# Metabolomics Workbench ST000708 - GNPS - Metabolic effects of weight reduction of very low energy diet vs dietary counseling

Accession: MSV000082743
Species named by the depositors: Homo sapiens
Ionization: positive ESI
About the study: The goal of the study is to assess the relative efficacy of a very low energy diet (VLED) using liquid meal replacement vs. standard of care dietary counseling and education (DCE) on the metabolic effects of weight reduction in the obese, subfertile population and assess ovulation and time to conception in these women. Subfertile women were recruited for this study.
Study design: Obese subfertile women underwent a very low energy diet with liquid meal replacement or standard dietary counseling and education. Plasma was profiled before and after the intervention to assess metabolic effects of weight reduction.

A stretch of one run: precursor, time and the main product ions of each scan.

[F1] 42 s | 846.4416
415.212(1000) | 432.239(559) | 846.445(382) | 119.086(115) | 281.141(67) | 135.081(37) | 786.765(25)

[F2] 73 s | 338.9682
256.964(1000) | 338.964(853) | 98.975(264) | 278.942(237) | 114.961(212) | 278.977(211) | 174.935(167) | 158.992(149) | 154.931(147) | 174.948(115) | 219.026(109) | 256.992(101) | 159.033(96) | 112.925(92) | 218.930(90) | 279.048(88) | 214.951(77) | 216.984(74)

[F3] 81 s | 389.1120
207.032(1000) | 281.051(851) | 223.065(759) | 297.082(365) | 149.044(253) | 389.107(181) | 372.317(145) | 355.068(134) | 266.999(100) | 371.107(94) | 265.020(78) | 191.002(71) | 225.042(62) | 223.089(62) | 328.910(60) | 167.054(57) | 372.095(48) | 248.989(48)

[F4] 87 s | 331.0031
331.004(1000) | 98.984(761) | 314.149(472) | 149.024(425) | 150.026(402) | 252.995(355) | 176.988(274) | 92.057(207) | 91.054(203) | 271.939(188) | 206.090(183) | 174.993(171) | 205.088(135) | 229.930(114) | 229.954(114) | 254.995(106) | 169.908(70) | 226.914(56)

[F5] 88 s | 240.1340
240.135(1000) | 127.086(607) | 85.041(274) | 198.124(66) | 149.024(58) | 198.085(49) | 180.978(48) | 84.082(34) | 223.162(34) | 139.053(26) | 156.079(26) | 139.087(22) | 164.077(22) | 198.159(22) | 157.959(21) | 157.975(21) | 114.030(20) | 177.056(18)

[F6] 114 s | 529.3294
529.328(1000) | 492.345(138) | 104.107(94) | 445.206(47) | 499.792(46) | 327.291(38) | 492.280(34) | 316.956(18) | 240.096(18) | 162.947(17) | 493.346(14) | 490.783(13) | 433.209(11) | 309.207(10) | 527.647(10) | 86.099(10) | 184.074(9) | 260.925(9)

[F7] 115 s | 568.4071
510.356(1000) | 568.410(134) | 184.073(110) | 492.344(65) | 104.107(21)

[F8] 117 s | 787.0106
532.334(1000) | 473.263(223) | 787.011(219) | 533.342(57)

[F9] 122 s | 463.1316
281.052(1000) | 223.063(759) | 207.033(479) | 297.082(401) | 446.121(395) | 371.103(382) | 463.138(376) | 355.069(305) | 342.018(284) | 430.085(272) | 445.122(201) | 341.020(181) | 266.999(142) | 265.019(109) | 149.044(102) | 429.095(90) | 325.994(69) | 147.066(54)

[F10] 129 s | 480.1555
281.051(1000) | 223.064(732) | 463.133(507) | 297.084(482) | 207.031(415) | 371.101(387) | 355.074(343) | 445.117(183) | 480.155(135) | 266.998(109) | 149.045(103) | 429.093(67) | 167.055(56) | 265.018(39) | 341.026(36) | 241.076(35) | 341.008(30) | 248.988(29)

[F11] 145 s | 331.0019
98.985(1000) | 331.001(998) | 314.150(498) | 149.023(405) | 176.990(358) | 252.995(344) | 91.054(329) | 150.028(236) | 92.058(218) | 254.995(216) | 174.993(161) | 206.087(119) | 313.277(96) | 312.955(96) | 314.134(84) | 229.923(72) | 270.970(70) | 229.931(62)

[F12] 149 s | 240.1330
240.136(1000) | 127.086(580) | 85.041(296) | 198.092(151) | 156.076(81) | 149.022(79) | 195.125(61) | 223.136(51) | 84.084(49) | 177.051(49) | 198.113(48) | 223.117(46) | 223.161(37) | 198.129(35) | 114.030(26) | 157.972(23) | 157.946(16) | 127.952(14)

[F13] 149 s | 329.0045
329.007(1000) | 98.985(988) | 252.999(397) | 174.992(352) | 251.000(187) | 176.989(170) | 270.149(72) | 312.171(59) | 100.072(30) | 311.219(26) | 268.997(24) | 80.977(20) | 178.919(20) | 312.115(20)

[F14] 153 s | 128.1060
128.108(1000) | 55.057(326) | 83.087(241) | 54.940(23) | 80.059(18) | 111.048(16) | 86.065(14) | 85.043(14) | 95.964(10)

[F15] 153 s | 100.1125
100.114(1000) | 55.057(972) | 83.087(878) | 58.068(135) | 58.032(57) | 53.047(26) | 55.083(22)

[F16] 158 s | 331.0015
98.985(1000) | 331.003(848) | 176.989(480) | 149.023(411) | 314.153(386) | 252.995(331) | 174.987(321) | 91.055(297) | 314.138(291) | 254.998(265) | 150.026(250) | 206.090(236) | 92.058(193) | 205.090(148) | 314.308(122) | 312.995(108) | 245.927(108) | 150.035(96)

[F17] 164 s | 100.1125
100.114(1000) | 55.058(867) | 83.087(677) | 58.069(104) | 58.032(57) | 53.043(21) | 53.040(18) | 98.063(18)

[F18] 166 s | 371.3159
129.054(1000) | 371.319(830) | 355.068(758) | 259.191(472) | 101.061(409) | 111.044(359) | 354.372(321) | 147.066(247) | 267.006(193) | 353.230(178) | 241.180(147) | 250.973(135) | 88.114(124) | 59.063(116) | 228.081(114) | 55.057(112) | 268.265(93) | 248.999(90)

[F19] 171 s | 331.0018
98.985(1000) | 331.002(895) | 314.148(668) | 149.022(394) | 176.987(380) | 150.027(372) | 252.997(357) | 91.055(315) | 206.088(191) | 174.992(176) | 271.939(157) | 313.274(156) | 92.059(145) | 205.087(139) | 254.988(138) | 253.022(97) | 229.928(90) | 255.008(77)

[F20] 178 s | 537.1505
371.100(1000) | 355.071(643) | 281.051(454) | 282.051(311) | 520.143(266) | 504.102(241) | 267.004(212) | 372.946(168) | 223.061(150) | 207.033(136) | 414.874(113) | 519.136(93) | 476.952(81) | 326.970(74) | 147.066(72) | 476.854(65) | 396.872(59) | 342.018(55)

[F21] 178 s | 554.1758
371.102(1000) | 355.070(753) | 223.062(270) | 554.176(242) | 281.051(239) | 266.998(220) | 207.031(107) | 537.150(85) | 297.083(55) | 519.138(48) | 341.019(39) | 445.121(25) | 73.048(23) | 429.089(20)

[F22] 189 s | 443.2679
309.209(1000) | 443.266(820) | 383.246(130) | 323.227(22)

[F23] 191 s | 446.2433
309.213(1000) | 446.249(516) | 430.074(109) | 383.239(78) | 321.177(47) | 312.230(47) | 426.226(27) | 311.210(23)

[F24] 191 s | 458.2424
458.243(1000) | 324.184(564) | 327.291(287) | 440.232(203) | 205.996(178) | 398.214(134) | 187.986(74) | 327.317(49) | 145.976(49) | 169.975(45) | 322.175(39) | 441.218(30) | 398.235(29) | 441.310(15) | 157.975(14) | 145.989(13) | 271.257(12)

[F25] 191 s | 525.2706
465.249(1000) | 525.269(286) | 391.216(168) | 213.005(54) | 463.777(42) | 405.233(28)

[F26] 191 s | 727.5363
727.536(1000) | 667.519(511) | 309.211(417) | 635.492(390) | 653.503(316) | 401.259(287) | 383.248(148) | 555.398(54) | 555.378(43) | 443.256(43) | 475.302(39) | 383.279(27) | 443.283(25) | 533.194(23) | 651.432(20) | 509.352(18) | 697.545(16) | 555.417(15)

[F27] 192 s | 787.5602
787.559(1000) | 443.269(820) | 727.537(371) | 309.210(288) | 653.501(89) | 383.250(89) | 635.493(77) | 401.258(51) | 695.513(49)

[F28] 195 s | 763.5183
763.508(1000) | 727.537(276) | 653.514(142) | 309.209(140) | 383.246(90) | 690.464(85) | 401.254(76) | 635.477(54) | 635.505(54) | 703.218(39) | 419.215(31) | 419.236(19) | 653.472(19) | 643.227(19) | 184.073(16) | 616.434(14) | 420.205(12) | 401.279(12)

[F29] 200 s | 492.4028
102.129(1000) | 475.297(873) | 363.172(698) | 492.404(658) | 419.234(510) | 307.109(261) | 251.047(181) | 391.284(95) | 149.023(38) | 397.096(34) | 325.212(24) | 100.112(23)

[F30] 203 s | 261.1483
98.976(1000) | 99.981(431) | 141.003(309) | 201.065(296) | 158.995(261) | 140.002(245) | 159.035(238) | 159.998(234) | 160.037(225) | 201.030(103) | 200.057(100) | 226.152(98) | 226.103(77) | 220.095(76) | 200.985(75) | 200.939(72) | 143.080(70) | 226.182(68)
